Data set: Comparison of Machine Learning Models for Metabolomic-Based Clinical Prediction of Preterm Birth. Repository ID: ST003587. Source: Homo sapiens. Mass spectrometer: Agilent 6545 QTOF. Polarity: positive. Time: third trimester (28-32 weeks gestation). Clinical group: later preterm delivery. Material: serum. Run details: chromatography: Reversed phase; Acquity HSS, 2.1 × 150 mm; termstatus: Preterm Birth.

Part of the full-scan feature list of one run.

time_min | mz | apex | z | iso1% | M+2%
3.70 | 401.151 | 1.0e3 | - | - | -
3.70 | 170.047 | 7.2e2 | - | - | -
3.70 | 428.247 | 7.1e2 | - | - | -
3.71 | 197.164 | 1.6e3 | - | - | -
3.71 | 287.160 | 1.6e3 | 2 | 38 | -
3.71 | 184.097 | 9.9e2 | - | - | -
3.71 | 344.157 | 8.2e2 | - | - | -
3.71 | 228.195 | 1.0e3 | - | - | -
3.72 | 384.116 | 2.6e3 | 1 | 12 | -
3.72 | 315.104 | 1.6e3 | - | - | -
3.72 | 217.097 | 2.5e3 | 1 | 16 | -
3.73 | 259.114 | 3.7e3 | 1 | 13 | -
3.73 | 81.017 | 1.5e3 | - | - | -
3.73 | 209.135 | 1.3e3 | - | - | -
3.73 | 213.110 | 1.8e3 | - | - | -
3.73 | 131.049 | 1.5e3 | - | - | -
3.73 | 130.029 | 8.3e2 | - | - | -
3.73 | 346.146 | 7.5e2 | - | - | -
3.73 | 102.032 | 7.0e2 | - | - | -
3.73 | 180.577 | 6.9e2 | - | - | -
3.73 | 238.104 | 6.7e2 | - | - | -
3.73 | 136.046 | 6.6e2 | - | - | -
3.73 | 142.054 | 6.5e2 | - | - | -
3.74 | 225.043 | 2.6e3 | - | - | -
3.74 | 163.072 | 1.8e3 | - | - | -
3.74 | 122.045 | 1.6e3 | - | - | -
3.74 | 151.076 | 1.1e3 | - | - | -
3.74 | 187.096 | 1.3e3 | - | - | -
3.74 | 243.053 | 8.9e2 | - | - | -
3.74 | 110.535 | 8.7e2 | - | - | -
3.74 | 142.544 | 6.6e2 | - | - | -
3.75 | 169.086 | 1.9e3 | - | - | -
3.75 | 249.070 | 1.4e3 | 1 | 25 | -
3.75 | 200.089 | 1.2e3 | - | - | -
3.75 | 376.156 | 1.1e3 | - | - | -
3.75 | 193.094 | 1.1e3 | - | - | -
3.75 | 240.120 | 6.9e2 | - | - | -
3.76 | 653.361 | 3.0e3 | - | - | -
3.76 | 273.130 | 1.0e3 | - | - | -
3.76 | 207.062 | 1.7e3 | - | - | -
3.77 | 252.133 | 9.4e2 | - | - | -
3.77 | 352.221 | 7.2e2 | - | - | -
3.77 | 313.172 | 6.9e2 | - | - | -
3.77 | 229.154 | 6.4e2 | - | - | -
3.77 | 393.171 | 6.1e2 | - | - | -
3.77 | 159.113 | 1.5e3 | - | - | -
3.77 | 129.102 | 1.3e3 | - | - | -
3.77 | 289.124 | 1.0e3 | - | - | -
3.78 | 314.179 | 1.7e3 | 1 | 24 | -
3.78 | 330.177 | 1.6e3 | 1 | 23 | -
3.78 | 180.099 | 2.5e3 | - | - | -
3.78 | 341.116 | 2.0e3 | - | - | -
3.78 | 140.107 | 1.3e3 | - | - | -
3.78 | 335.100 | 1.2e3 | - | - | -
3.78 | 168.054 | 1.0e3 | - | - | -
3.78 | 297.153 | 9.1e2 | - | - | -
3.79 | 233.126 | 3.0e3 | 1 | 10 | -
3.79 | 195.098 | 2.0e3 | - | - | -
3.79 | 239.138 | 7.3e2 | - | - | -
3.79 | 190.050 | 6.6e2 | - | - | -
3.79 | 349.181 | 1.7e3 | 1 | 15 | -
3.79 | 252.206 | 1.1e3 | - | - | -
3.79 | 359.166 | 1.0e3 | - | - | -
3.79 | 446.225 | 8.5e2 | - | - | -
3.79 | 155.106 | 8.3e2 | - | - | -
3.81 | 133.538 | 1.1e3 | - | - | -
3.81 | 431.232 | 1.5e3 | 1 | 26 | -
3.81 | 432.208 | 7.3e2 | - | - | -
3.81 | 220.132 | 6.9e2 | - | - | -
3.82 | 125.107 | 1.7e3 | - | - | -
3.82 | 239.088 | 1.1e3 | - | - | -
3.82 | 122.054 | 8.0e2 | - | - | -
3.82 | 171.112 | 3.4e3 | 1 | 9 | -
3.82 | 556.308 | 1.5e3 | 1 | 35 | -
3.82 | 267.120 | 1.1e3 | - | - | -
3.82 | 283.114 | 9.1e2 | - | - | -
3.82 | 293.098 | 6.9e2 | - | - | -
3.83 | 448.240 | 2.1e3 | 1 | 22 | -
3.83 | 144.101 | 2.0e3 | - | - | -
3.83 | 315.148 | 1.7e3 | 3 | 43 | -
3.83 | 464.235 | 1.7e3 | 2 | 44 | -
3.83 | 617.313 | 1.6e3 | 1 | 34 | -
3.83 | 178.083 | 1.4e3 | - | - | -
3.83 | 295.128 | 9.3e2 | - | - | -
3.83 | 197.127 | 8.7e2 | - | - | -
3.83 | 229.104 | 3.5e3 | 1 | 13 | -
3.83 | 271.114 | 1.6e3 | - | - | -
3.84 | 102.091 | 1.8e3 | - | - | -
3.84 | 160.169 | 1.3e3 | - | - | -
3.84 | 409.203 | 8.6e2 | - | - | -
3.84 | 472.218 | 7.4e2 | 2 | 51 | -
3.84 | 281.148 | 6.1e2 | - | - | -
3.84 | 243.083 | 2.2e3 | - | - | -
3.84 | 248.127 | 7.3e2 | - | - | -
3.84 | 520.260 | 6.3e2 | - | - | -
3.85 | 176.143 | 1.2e3 | - | - | -
3.85 | 146.059 | 9.1e2 | - | - | -
3.85 | 245.135 | 8.9e2 | - | - | -
3.85 | 484.259 | 7.6e2 | - | - | -
3.85 | 290.158 | 7.4e2 | - | - | -
3.86 | 303.140 | 3.5e3 | - | - | -
3.86 | 333.114 | 1.3e3 | - | - | -
3.86 | 490.250 | 7.4e2 | - | - | -
3.86 | 291.131 | 6.2e2 | - | - | -
3.86 | 193.083 | 1.4e3 | - | - | -
3.86 | 294.132 | 8.9e2 | - | - | -
3.87 | 483.256 | 3.4e3 | - | - | -
3.87 | 335.165 | 1.7e3 | 1 | 17 | -
3.87 | 362.176 | 7.8e2 | - | - | -
3.87 | 215.174 | 6.7e2 | - | - | -
3.87 | 225.073 | 2.0e3 | - | - | -
3.87 | 505.300 | 1.8e3 | - | - | -
3.88 | 185.115 | 2.1e3 | - | - | -
3.88 | 389.176 | 1.3e3 | - | - | -
3.88 | 285.129 | 2.1e3 | 1 | 15 | -
3.89 | 195.099 | 3.1e3 | - | - | -
3.89 | 524.282 | 9.7e2 | 1 | 36 | -
3.89 | 196.094 | 3.8e3 | - | - | -
3.89 | 265.226 | 2.1e3 | 1 | 18 | -
3.89 | 256.024 | 8.7e2 | - | - | -
3.90 | 307.128 | 1.8e3 | 1 | 21 | -
3.90 | 257.135 | 1.0e3 | - | - | -
3.90 | 171.065 | 9.6e2 | - | - | -
3.90 | 138.091 | 8.5e2 | - | - | -
3.91 | 193.046 | 2.3e3 | 1 | 12 | -
3.91 | 323.195 | 1.2e3 | - | - | -
3.91 | 191.043 | 6.8e2 | - | - | -
3.91 | 156.102 | 6.6e2 | - | - | -
3.91 | 348.161 | 2.2e3 | - | - | -
3.91 | 220.169 | 1.9e3 | 1 | 16 | -
3.91 | 233.126 | 1.9e3 | - | - | -
3.91 | 529.291 | 1.5e3 | 1 | 25 | -
3.91 | 330.177 | 1.4e3 | - | - | -
3.91 | 101.950 | 1.1e3 | - | - | -
3.91 | 240.159 | 6.9e2 | - | - | -
3.92 | 199.057 | 2.0e3 | - | - | -
3.93 | 246.169 | 3.1e3 | 1 | 17 | -
3.93 | 243.119 | 2.2e3 | 1 | 18 | -
3.93 | 179.127 | 1.6e3 | - | - | -
3.93 | 359.166 | 1.4e3 | - | - | -
3.93 | 208.094 | 9.9e2 | - | - | -
3.93 | 405.217 | 6.4e2 | - | - | -
3.93 | 144.101 | 3.2e3 | - | - | -
3.93 | 195.062 | 2.1e3 | - | - | -
3.93 | 88.039 | 1.0e3 | - | - | -
3.93 | 393.246 | 8.2e2 | - | - | -
3.93 | 223.144 | 7.1e2 | - | - | -
3.94 | 289.124 | 3.7e3 | 1 | 12 | -
3.94 | 122.096 | 2.1e3 | - | - | -
3.94 | 147.041 | 1.1e3 | - | - | -
3.94 | 225.159 | 1.1e3 | - | - | -
3.94 | 191.029 | 1.1e3 | - | - | -
3.94 | 521.295 | 1.0e3 | - | - | -
3.94 | 650.312 | 6.2e2 | - | - | -
3.94 | 125.059 | 3.0e3 | - | - | -
3.94 | 125.107 | 1.4e3 | - | - | -
3.94 | 445.177 | 8.9e2 | - | - | -
3.94 | 194.117 | 8.7e2 | - | - | -
3.94 | 256.116 | 6.3e2 | - | - | -
3.95 | 182.115 | 2.9e3 | - | - | -
3.95 | 411.152 | 1.7e3 | - | - | -
3.95 | 101.020 | 9.1e2 | - | - | -
3.96 | 365.153 | 4.7e3 | 1 | 12 | 7
3.96 | 275.195 | 1.2e3 | - | - | -
3.96 | 417.169 | 8.9e2 | - | - | -
3.96 | 428.142 | 6.6e2 | - | - | -
3.96 | 297.177 | 6.1e2 | - | - | -
3.97 | 192.062 | 2.0e3 | - | - | -
3.97 | 176.068 | 9.1e2 | - | - | -
3.97 | 255.170 | 8.3e2 | - | - | -
3.97 | 105.033 | 6.4e2 | - | - | -
3.97 | 390.172 | 1.1e3 | - | - | -
3.97 | 263.073 | 1.0e3 | - | - | -
3.97 | 420.182 | 8.0e2 | - | - | -
3.98 | 163.040 | 9.8e2 | - | - | -
3.98 | 590.321 | 8.4e2 | - | - | -
3.98 | 211.057 | 8.0e2 | - | - | -
3.98 | 170.081 | 7.8e2 | - | - | -
3.98 | 291.167 | 4.0e3 | 1 | 15 | -
3.98 | 404.213 | 3.3e3 | - | - | -
3.98 | 183.100 | 2.3e3 | 1 | 12 | -
3.99 | 499.250 | 9.9e2 | 1 | 33 | -
3.99 | 589.318 | 3.5e3 | - | - | -
3.99 | 478.250 | 1.6e3 | - | - | -
4.00 | 654.346 | 2.6e3 | 1 | 36 | -
4.00 | 388.219 | 2.1e3 | 1 | 24 | -
4.00 | 543.278 | 2.0e3 | 1 | 32 | -
4.00 | 427.230 | 6.6e2 | - | - | -
4.00 | 764.429 | 2.1e3 | - | - | -
4.00 | 393.207 | 1.6e3 | 1 | 22 | -
4.00 | 189.013 | 1.5e3 | - | - | -
4.00 | 317.119 | 1.2e3 | - | - | -
4.00 | 501.266 | 1.2e3 | 1 | 31 | -
4.00 | 244.169 | 1.1e3 | - | - | -
4.00 | 473.164 | 7.8e2 | - | - | -
4.00 | 138.066 | 6.7e2 | - | - | -
4.01 | 137.534 | 3.3e3 | - | - | -
4.01 | 559.308 | 3.0e3 | - | - | -
4.01 | 386.203 | 1.7e3 | - | - | -
4.01 | 305.148 | 1.4e3 | - | - | -
4.01 | 151.073 | 1.3e3 | - | - | -
4.01 | 154.049 | 1.0e3 | - | - | -
4.01 | 279.039 | 7.4e2 | - | - | -
4.01 | 686.371 | 7.2e2 | - | - | -
4.01 | 631.329 | 6.7e2 | - | - | -
4.02 | 257.098 | 1.5e3 | - | - | -
4.02 | 204.159 | 9.9e2 | - | - | -
4.02 | 198.110 | 6.8e2 | - | - | -
4.02 | 179.067 | 2.7e3 | 1 | 13 | -
4.02 | 728.382 | 2.2e3 | 1 | 36 | -
4.02 | 557.293 | 9.1e2 | - | - | -
4.02 | 453.230 | 7.4e2 | - | - | -
4.02 | 570.323 | 6.7e2 | - | - | -
4.03 | 358.206 | 2.3e3 | 1 | 18 | -
4.03 | 385.143 | 2.0e3 | 1 | 15 | -
4.03 | 290.158 | 1.1e3 | - | - | -
4.03 | 603.333 | 7.0e2 | - | - | -
4.03 | 158.117 | 6.2e2 | - | - | -
4.03 | 341.178 | 6.2e2 | - | - | -
4.03 | 239.088 | 1.9e3 | - | - | -
4.03 | 560.311 | 8.1e2 | - | - | -
4.03 | 307.161 | 7.5e2 | - | - | -
4.03 | 226.106 | 6.2e2 | - | - | -
4.04 | 255.120 | 1.6e3 | - | - | -
4.04 | 667.376 | 1.5e3 | - | - | -
4.04 | 612.334 | 1.2e3 | - | - | -
4.04 | 253.104 | 1.1e3 | - | - | -
4.04 | 700.387 | 3.4e3 | 1 | 31 | 9
4.04 | 317.155 | 8.5e2 | - | - | -
4.05 | 298.185 | 9.7e2 | - | - | -
4.05 | 196.058 | 1.5e3 | - | - | -
4.05 | 536.269 | 1.0e3 | 1 | 32 | -
4.05 | 595.326 | 7.8e2 | - | - | -
4.06 | 272.184 | 4.5e3 | 1 | 14 | -
4.06 | 189.050 | 9.9e2 | - | - | -
4.07 | 524.282 | 2.1e3 | - | - | -
4.07 | 308.688 | 7.6e2 | - | - | -
4.07 | 463.289 | 1.0e3 | - | - | -
4.07 | 406.202 | 6.9e2 | - | - | -
4.08 | 165.048 | 1.4e3 | - | - | -
4.08 | 293.185 | 1.2e3 | - | - | -
4.08 | 525.283 | 6.5e2 | - | - | -
4.09 | 100.075 | 1.8e3 | - | - | -
4.09 | 379.192 | 1.7e3 | - | - | -
4.09 | 433.203 | 1.5e3 | - | - | -
4.09 | 211.057 | 1.4e3 | - | - | -
4.09 | 169.084 | 7.8e2 | - | - | -
4.10 | 366.237 | 4.1e3 | - | - | -
4.10 | 211.094 | 3.9e3 | 1 | 10 | -
4.10 | 235.070 | 1.0e3 | - | - | -
4.10 | 342.211 | 7.5e2 | - | - | -
4.10 | 241.227 | 6.4e2 | - | - | -
4.10 | 616.368 | 1.4e3 | 1 | 35 | -
4.10 | 377.140 | 9.5e2 | - | - | -
4.10 | 275.079 | 7.1e2 | - | - | -
4.11 | 640.359 | 2.5e3 | 1 | 24 | -
4.11 | 594.324 | 2.4e3 | - | - | -
4.11 | 289.151 | 8.0e2 | - | - | -
4.11 | 335.658 | 6.2e2 | 2 | 44 | -
4.12 | 441.245 | 1.7e3 | - | - | -
4.13 | 255.083 | 1.4e3 | - | - | -
4.13 | 632.363 | 8.2e2 | - | - | -
4.13 | 168.072 | 7.9e2 | - | - | -
4.13 | 316.685 | 6.2e2 | - | - | -
4.13 | 264.124 | 2.2e3 | - | - | -
4.13 | 392.188 | 1.6e3 | - | - | -
4.13 | 398.203 | 7.5e2 | - | - | -
4.13 | 472.241 | 6.8e2 | - | - | -
4.14 | 243.083 | 1.1e3 | - | - | -
4.14 | 601.318 | 6.2e2 | - | - | -
4.14 | 251.124 | 1.1e3 | - | - | -
4.15 | 203.139 | 1.0e3 | - | - | -
4.15 | 95.049 | 9.1e2 | - | - | -
4.15 | 186.068 | 6.3e2 | - | - | -
4.15 | 344.193 | 3.5e3 | 1 | 20 | -
4.15 | 409.180 | 3.0e3 | 1 | 17 | -
4.15 | 163.073 | 2.4e3 | - | - | -
4.15 | 461.195 | 1.4e3 | - | - | -
4.15 | 141.091 | 8.5e2 | - | - | -
4.15 | 455.178 | 8.1e2 | - | - | -
4.16 | 201.110 | 1.1e3 | - | - | -
4.17 | 245.185 | 3.0e3 | 1 | 12 | -
4.17 | 221.128 | 1.6e3 | - | - | -
4.17 | 189.049 | 1.0e3 | - | - | -
4.17 | 152.036 | 6.9e2 | - | - | -
4.17 | 263.138 | 6.1e2 | - | - | -
4.18 | 185.078 | 1.6e3 | - | - | -
4.18 | 292.174 | 1.6e3 | - | - | -
4.18 | 149.023 | 1.6e3 | - | - | -
4.18 | 753.448 | 1.4e3 | 1 | 36 | -
4.18 | 434.198 | 8.9e2 | - | - | -
4.18 | 266.123 | 7.4e2 | - | - | -
4.18 | 253.153 | 6.8e2 | - | - | -
4.18 | 437.234 | 8.5e2 | - | - | -
4.19 | 213.073 | 2.0e3 | - | - | -
4.19 | 305.148 | 6.2e2 | - | - | -
4.19 | 180.065 | 3.2e3 | 1 | 10 | -
4.19 | 263.051 | 3.1e3 | 1 | 11 | -
4.19 | 160.133 | 1.7e3 | - | - | -
4.19 | 114.128 | 7.4e2 | - | - | -
4.19 | 223.059 | 7.3e2 | - | - | -
4.19 | 550.259 | 6.8e2 | 2 | 58 | -
4.20 | 105.033 | 4.4e3 | 1 | 8 | -
4.20 | 626.350 | 4.0e3 | - | - | -
4.20 | 202.047 | 1.5e3 | - | - | -
4.20 | 839.450 | 1.3e3 | - | - | -
4.20 | 372.497 | 1.1e3 | 3 | 44 | -
4.20 | 509.271 | 9.5e2 | 1 | 36 | -
4.20 | 224.029 | 9.0e2 | - | - | -
4.20 | 333.150 | 2.8e3 | 1 | 21 | -
4.20 | 207.099 | 8.0e2 | - | - | -
4.20 | 742.397 | 7.1e2 | - | - | -
4.21 | 350.206 | 8.3e2 | - | - | -
4.21 | 497.271 | 1.9e3 | 1 | 33 | -
4.21 | 291.166 | 1.2e3 | - | - | -
4.21 | 197.115 | 1.2e3 | - | - | -
4.21 | 227.150 | 6.2e2 | - | - | -
4.22 | 193.143 | 1.3e3 | - | - | -
4.22 | 294.085 | 6.2e2 | - | - | -
4.23 | 116.049 | 3.3e3 | - | - | -
4.23 | 429.169 | 1.6e3 | 1 | 25 | -
4.23 | 778.445 | 1.1e3 | - | - | -
4.23 | 222.148 | 7.1e2 | - | - | -
4.24 | 123.080 | 9.6e2 | - | - | -
4.24 | 610.319 | 8.9e2 | 1 | 38 | -
4.24 | 659.360 | 7.3e2 | 1 | 41 | -
4.24 | 415.511 | 4.2e3 | 3 | 66 | -
4.24 | 811.455 | 4.0e3 | 1 | 39 | -
4.24 | 670.376 | 3.7e3 | 1 | 31 | -
4.24 | 402.862 | 2.1e3 | 3 | 75 | -
4.24 | 311.885 | 1.9e3 | 2 | 33 | -
4.24 | 622.763 | 1.7e3 | 2 | 60 | -
4.24 | 312.136 | 1.6e3 | - | - | -
4.24 | 235.093 | 1.6e3 | - | - | -
4.24 | 723.402 | 1.3e3 | - | - | -
4.24 | 362.240 | 1.3e3 | 1 | 23 | -
4.24 | 625.770 | 1.1e3 | 2 | 65 | -
4.24 | 727.436 | 8.9e2 | 1 | 43 | -
4.24 | 797.438 | 7.5e2 | 1 | 49 | -
4.24 | 513.301 | 7.5e2 | - | - | -
4.24 | 654.371 | 6.6e2 | - | - | -
4.25 | 403.156 | 3.4e3 | 1 | 15 | -
4.25 | 217.097 | 1.8e3 | - | - | -
4.25 | 287.144 | 1.5e3 | - | - | -
4.25 | 627.353 | 1.2e3 | 1 | 27 | -
4.25 | 706.394 | 8.2e2 | - | - | -
4.25 | 116.106 | 6.2e2 | - | - | -
4.25 | 353.490 | 1.9e3 | 3 | 47 | -
4.25 | 521.748 | 1.4e3 | 2 | 68 | -
4.25 | 714.401 | 6.9e2 | 1 | 46 | -
4.26 | 463.529 | 1.3e3 | 3 | 77 | -
4.26 | 853.465 | 7.0e2 | - | - | -
4.26 | 529.730 | 6.7e2 | 2 | 60 | -
4.26 | 751.428 | 2.8e3 | - | - | -
4.26 | 705.392 | 2.0e3 | - | - | -
4.26 | 635.350 | 1.9e3 | 1 | 42 | -
4.26 | 686.806 | 1.4e3 | 2 | 59 | -
4.26 | 908.506 | 6.2e2 | - | - | -
4.27 | 632.300 | 4.5e3 | 2 | 64 | -
4.27 | 653.368 | 2.3e3 | 1 | 26 | -
4.27 | 477.229 | 1.5e3 | 1 | 26 | -
4.27 | 950.518 | 1.3e3 | 1 | 42 | -
4.27 | 668.361 | 1.2e3 | 1 | 40 | -
4.27 | 450.879 | 1.1e3 | - | - | -
4.27 | 347.898 | 1.1e3 | - | - | -
4.27 | 329.120 | 7.0e2 | - | - | -
4.28 | 765.416 | 2.1e3 | 1 | 37 | -
4.28 | 364.221 | 1.1e3 | 2 | 41 | -
4.28 | 207.062 | 1.0e3 | - | - | -
4.28 | 175.073 | 8.2e2 | - | - | -
4.28 | 434.518 | 7.0e2 | 3 | 74 | -
4.28 | 643.291 | 6.9e2 | 2 | 59 | -
4.28 | 555.311 | 6.8e2 | - | - | -
4.28 | 223.143 | 4.2e3 | 1 | 15 | -
4.28 | 423.218 | 1.3e3 | 1 | 24 | -
4.28 | 889.512 | 8.1e2 | - | - | -
4.28 | 768.848 | 7.4e2 | 2 | 81 | -
4.28 | 235.069 | 6.7e2 | - | - | -
4.29 | 361.181 | 6.3e2 | - | - | -
4.29 | 177.051 | 1.2e3 | - | - | -
4.29 | 269.098 | 6.5e2 | - | - | -
4.30 | 319.171 | 3.2e3 | 1 | 14 | -
4.30 | 208.094 | 1.3e3 | - | - | -
4.30 | 737.418 | 3.0e3 | 1 | 42 | -
4.30 | 227.089 | 2.2e3 | - | - | -
4.30 | 342.211 | 1.8e3 | - | - | -
4.30 | 276.179 | 1.5e3 | - | - | -
4.30 | 169.086 | 1.2e3 | - | - | -
4.30 | 825.468 | 7.2e2 | - | - | -
4.30 | 135.080 | 6.6e2 | - | - | -
4.30 | 752.432 | 6.1e2 | - | - | -
4.31 | 552.313 | 1.6e3 | - | - | -
4.31 | 273.130 | 1.6e3 | - | - | -
4.31 | 513.266 | 6.1e2 | - | - | -
4.31 | 436.213 | 8.2e2 | - | - | -
4.31 | 358.242 | 7.3e2 | - | - | -
4.32 | 175.034 | 4.4e3 | - | - | -
4.32 | 234.109 | 1.7e3 | - | - | -
4.32 | 267.120 | 1.5e3 | - | - | -
4.32 | 271.114 | 1.5e3 | - | - | -
